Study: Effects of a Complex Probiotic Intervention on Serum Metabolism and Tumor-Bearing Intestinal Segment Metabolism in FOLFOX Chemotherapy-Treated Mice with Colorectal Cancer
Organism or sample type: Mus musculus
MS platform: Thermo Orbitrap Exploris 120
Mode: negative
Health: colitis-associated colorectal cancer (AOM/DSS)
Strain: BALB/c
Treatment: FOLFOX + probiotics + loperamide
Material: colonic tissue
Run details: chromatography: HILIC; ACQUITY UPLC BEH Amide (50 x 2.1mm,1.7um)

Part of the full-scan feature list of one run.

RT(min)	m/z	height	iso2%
2.61	130.078	2.6e5	-
2.61	159.029	1.6e5	-
2.61	231.098	1.6e5	-
2.63	468.169	1.4e6	-
2.63	116.035	1.3e6	-
2.63	130.090	1.2e6	-
2.63	154.036	9.2e5	-
2.63	130.093	6.6e5	-
2.63	236.077	5.2e5	-
2.63	239.076	4.8e5	-
2.63	183.028	3.8e5	-
2.63	96.020	3.7e5	-
2.63	131.034	2.3e5	-
2.63	138.042	2.3e5	-
2.63	335.107	2.2e5	-
2.63	277.216	1.9e5	-
2.63	467.185	1.9e5	-
2.63	163.024	1.6e5	-
2.63	297.242	1.6e5	-
2.64	288.075	9.2e5	-
2.64	348.126	6.4e5	-
2.64	367.104	6.3e5	-
2.64	264.034	3.2e5	-
2.64	252.062	2.5e5	-
2.64	272.124	2.4e5	-
2.64	365.088	1.7e5	-
2.64	366.106	1.7e5	-
2.64	401.155	1.6e5	-
2.64	387.052	1.4e5	-
2.65	397.114	3.7e5	-
2.65	142.050	2.3e5	-
2.66	226.057	7.7e5	-
2.66	228.083	6.5e5	-
2.66	156.052	3.5e5	-
2.66	354.101	2.5e5	-
2.66	301.129	2.2e5	-
2.66	282.983	1.4e5	-
2.67	369.119	1.5e6	-
2.67	283.077	8.4e5	18
2.67	187.108	3.1e5	-
